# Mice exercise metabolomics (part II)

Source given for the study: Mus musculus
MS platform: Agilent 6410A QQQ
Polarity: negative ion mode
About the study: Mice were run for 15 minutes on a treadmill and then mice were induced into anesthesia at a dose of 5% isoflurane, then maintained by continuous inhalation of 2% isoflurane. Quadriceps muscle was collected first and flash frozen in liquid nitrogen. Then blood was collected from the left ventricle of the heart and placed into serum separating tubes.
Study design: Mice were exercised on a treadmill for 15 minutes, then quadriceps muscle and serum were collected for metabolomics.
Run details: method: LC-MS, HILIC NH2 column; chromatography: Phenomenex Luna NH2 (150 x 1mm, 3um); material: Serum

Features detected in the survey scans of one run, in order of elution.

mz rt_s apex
334.152 1880 7.9e2
284.274 1881 8.3e2
135.974 1881 7.2e2
195.815 1882 1.7e3
199.809 1882 1.2e3
271.162 1882 1.1e3
341.037 1882 8.1e2
234.927 1883 2.0e3
121.034 1883 1.1e3
196.906 1883 8.8e2
316.067 1883 7.3e2
209.071 1884 1.5e3
195.036 1884 9.6e2
332.921 1884 9.3e2
356.999 1885 7.9e2
162.843 1885 7.3e2
280.991 1886 9.5e2
136.939 1888 1.6e3
272.889 1888 1.4e3
364.891 1888 1.2e3
194.988 1889 7.9e2
211.938 1890 7.3e2
292.893 1891 9.9e2
326.031 1891 8.8e2
287.916 1892 1.4e3
230.989 1892 1.1e3
250.045 1892 8.6e2
180.995 1893 8.3e2
121.031 1893 7.4e2
141.018 1894 7.3e2
209.070 1896 1.4e3
694.959 1896 9.5e2
339.037 1898 1.5e3
225.082 1898 9.2e2
230.994 1899 9.5e2
316.064 1899 9.3e2
250.988 1900 7.9e2
275.113 1900 7.6e2
143.112 1901 1.5e3
211.938 1901 7.1e2
209.938 1902 1.9e3
330.923 1903 1.7e3
327.020 1903 1.0e3
271.162 1903 9.6e2
250.983 1903 8.5e2
196.909 1904 7.4e2
136.942 1905 1.2e3
121.032 1905 1.0e3
314.909 1906 1.1e3
310.909 1907 8.3e2
171.145 1908 1.9e3
345.094 1908 1.5e3
275.111 1908 8.1e2
418.080 1908 7.7e2
241.222 1908 7.7e2
329.099 1909 9.0e2
171.142 1914 1.8e3
794.953 1914 9.0e2
214.918 1914 9.0e2
162.842 1914 8.8e2
331.104 1916 7.9e2
196.907 1917 9.5e2
253.019 1918 7.2e2
241.220 1919 1.1e3
292.895 1919 1.0e3
250.045 1919 9.6e2
257.929 1919 9.5e2
329.094 1919 7.3e2
276.054 1919 7.2e2
209.073 1922 1.4e3
272.885 1923 1.2e3
284.273 1923 8.8e2
262.067 1923 8.4e2
211.066 1924 8.6e2
256.240 1925 1.4e3
174.959 1925 1.1e3
265.153 1926 1.0e3
332.919 1927 9.2e2
341.041 1928 8.7e2
257.927 1929 8.7e2
364.893 1930 1.2e3
330.982 1931 1.1e3
230.990 1931 9.1e2
316.068 1931 8.2e2
199.176 1932 8.4e2
331.106 1934 7.4e2
253.014 1935 7.3e2
136.893 1937 7.6e2
292.892 1938 8.3e2
330.974 1938 7.7e2
227.205 1939 1.4e3
330.085 1939 1.0e3
744.954 1939 9.8e2
287.916 1940 1.1e3
233.048 1941 7.2e2
339.036 1942 1.6e3
272.886 1942 1.2e3
232.996 1942 1.1e3
316.064 1942 1.0e3
256.240 1945 1.7e3
327.020 1945 1.2e3
199.807 1945 1.1e3
162.843 1945 7.6e2
211.934 1946 7.9e2
257.930 1947 8.8e2
345.092 1948 1.4e3
310.905 1948 9.1e2
265.151 1949 1.1e3
364.891 1950 1.1e3
341.037 1950 7.6e2
388.133 1950 7.1e2
332.921 1951 9.3e2
325.026 1952 1.7e3
280.987 1952 9.0e2
250.046 1952 9.0e2
235.186 1953 1.2e3
173.961 1953 1.1e3
292.896 1953 9.2e2
250.982 1954 8.2e2
197.813 1955 1.9e3
316.067 1956 9.3e2
380.979 1956 7.2e2
339.040 1957 1.4e3
233.001 1957 1.0e3
330.979 1957 8.7e2
365.033 1957 7.3e2
233.927 1958 1.9e3
263.060 1958 1.6e3
331.104 1959 8.7e2
287.916 1960 1.3e3
174.958 1961 1.0e3
196.906 1962 1.0e3
330.925 1963 1.6e3
209.074 1963 1.2e3
180.997 1964 7.8e2
211.066 1966 8.6e2
174.961 1968 9.1e2
136.896 1968 7.7e2
316.063 1970 7.4e2
174.061 1971 7.7e2
289.911 1971 7.2e2
248.046 1972 2.2e3
121.032 1972 9.5e2
241.220 1972 8.5e2
235.184 1973 1.5e3
253.018 1973 7.7e2
325.023 1974 2.0e3
287.913 1974 1.5e3
284.270 1974 9.6e2
177.044 1975 1.7e3
130.996 1975 1.1e3
332.919 1975 9.3e2
209.939 1976 1.5e3
292.894 1976 8.6e2
336.901 1977 1.8e3
160.845 1977 9.3e2
250.983 1978 9.9e2
262.066 1978 9.2e2
253.022 1978 8.6e2
314.909 1979 1.1e3
233.929 1981 1.9e3
329.096 1982 1.1e3
255.827 1983 7.4e2
330.977 1984 9.2e2
271.160 1984 9.1e2
214.917 1985 1.0e3
129.095 1985 1.0e3
316.069 1985 7.7e2
417.075 1986 1.9e3
227.203 1987 1.1e3
330.087 1988 8.4e2
316.064 1988 7.5e2
388.136 1988 7.3e2
1030.009 1988 7.2e2
271.088 1989 1.3e3
232.999 1989 1.1e3
209.068 1990 1.2e3
275.109 1991 9.3e2
250.042 1991 9.0e2
162.842 1991 8.0e2
256.237 1992 1.8e3
330.083 1992 8.3e2
195.036 1993 1.0e3
314.909 1993 1.0e3
336.899 1995 1.5e3
250.046 1996 8.2e2
327.023 1997 1.1e3
286.105 1997 8.8e2
234.006 1998 8.5e2
694.958 1998 7.4e2
177.045 2000 1.4e3
744.954 2000 9.9e2
325.023 2002 2.0e3
494.969 2002 7.5e2
235.184 2003 1.4e3
330.977 2003 9.5e2
314.909 2003 9.2e2
257.929 2003 7.8e2
225.081 2004 9.9e2
356.998 2004 8.3e2
394.977 2004 7.5e2
233.928 2005 1.8e3
130.995 2005 1.2e3
330.083 2005 8.5e2
271.163 2005 7.7e2
276.053 2007 8.2e2
330.087 2007 7.9e2
263.058 2008 2.2e3
330.922 2009 2.1e3
194.912 2009 1.8e3
227.204 2009 1.3e3
330.973 2009 9.7e2
365.034 2009 8.9e2
313.911 2010 9.2e2
284.274 2011 8.5e2
326.031 2013 1.1e3
705.994 2013 7.9e2
794.950 2014 8.8e2
180.991 2015 8.6e2
274.055 2016 2.0e3
174.958 2018 1.0e3
130.994 2018 9.6e2
173.963 2018 8.8e2
211.070 2019 7.3e2
199.173 2020 1.4e3
256.238 2020 1.3e3
284.269 2020 7.6e2
197.811 2021 2.3e3
136.939 2021 1.3e3
331.101 2021 9.1e2
262.063 2024 1.1e3
744.963 2024 8.4e2
311.914 2024 7.6e2
271.160 2025 1.1e3
284.273 2025 9.1e2
330.973 2025 8.8e2
341.038 2025 8.7e2
250.042 2026 1.1e3
275.107 2026 8.5e2
141.020 2027 1.0e3
253.016 2027 8.0e2
211.065 2028 1.0e3
274.053 2029 1.6e3
129.093 2030 1.1e3
195.039 2030 8.9e2
256.237 2031 1.6e3
284.269 2031 9.6e2
180.995 2031 9.3e2
250.983 2032 9.1e2
209.069 2034 1.3e3
364.892 2034 1.2e3
195.035 2034 8.9e2
327.021 2035 1.0e3
262.068 2035 9.6e2
214.917 2035 8.1e2
143.110 2037 1.9e3
329.096 2037 1.2e3
241.220 2037 1.1e3
272.886 2038 1.1e3
180.995 2038 7.2e2
199.808 2039 1.2e3
250.045 2040 9.1e2
251.034 2040 7.4e2
276.057 2040 7.2e2
211.067 2041 9.4e2
326.031 2042 1.0e3
341.032 2042 8.8e2
345.092 2044 1.4e3
327.021 2044 1.1e3
257.927 2045 8.7e2
234.007 2045 7.2e2
287.914 2047 1.3e3
329.099 2047 1.2e3
314.908 2047 1.1e3
199.810 2047 8.0e2
272.885 2048 1.0e3
288.071 2048 7.8e2
275.104 2049 8.1e2
129.094 2050 9.1e2
286.106 2050 8.5e2
233.925 2051 1.8e3
257.927 2052 9.0e2
259.923 2052 7.7e2
329.093 2053 8.8e2
199.171 2055 1.0e3
253.014 2055 9.1e2
332.916 2055 8.6e2
121.032 2056 1.3e3
334.150 2056 9.0e2
265.150 2057 8.7e2
194.908 2059 1.6e3
286.104 2059 8.3e2
135.973 2059 7.9e2
192.072 2059 7.2e2
261.135 2060 7.5e2
235.182 2061 1.2e3
332.918 2061 1.0e3
329.098 2061 1.0e3
180.992 2061 9.6e2
331.105 2062 7.2e2
171.142 2064 2.0e3
235.185 2065 1.2e3
806.989 2065 9.9e2
356.996 2066 8.6e2
194.911 2067 1.6e3
271.161 2067 8.9e2
234.926 2068 1.7e3
211.070 2068 7.3e2
274.055 2070 1.7e3
136.894 2070 1.1e3
143.112 2071 1.6e3
160.846 2072 7.2e2
177.044 2073 1.3e3
280.985 2073 8.5e2
265.148 2074 8.5e2
234.923 2075 1.3e3
316.065 2075 8.3e2
341.034 2076 8.8e2
276.051 2078 7.9e2
705.994 2078 7.6e2
274.052 2079 1.8e3
330.977 2080 1.2e3
195.037 2080 8.2e2
347.089 2080 7.6e2
276.934 2081 7.6e2
136.893 2082 9.2e2
234.925 2083 1.4e3
331.101 2083 8.3e2
380.976 2083 8.2e2
327.020 2085 1.0e3
280.986 2085 9.8e2
262.065 2085 9.7e2
160.844 2088 8.8e2
259.923 2088 7.3e2
334.148 2095 7.7e2
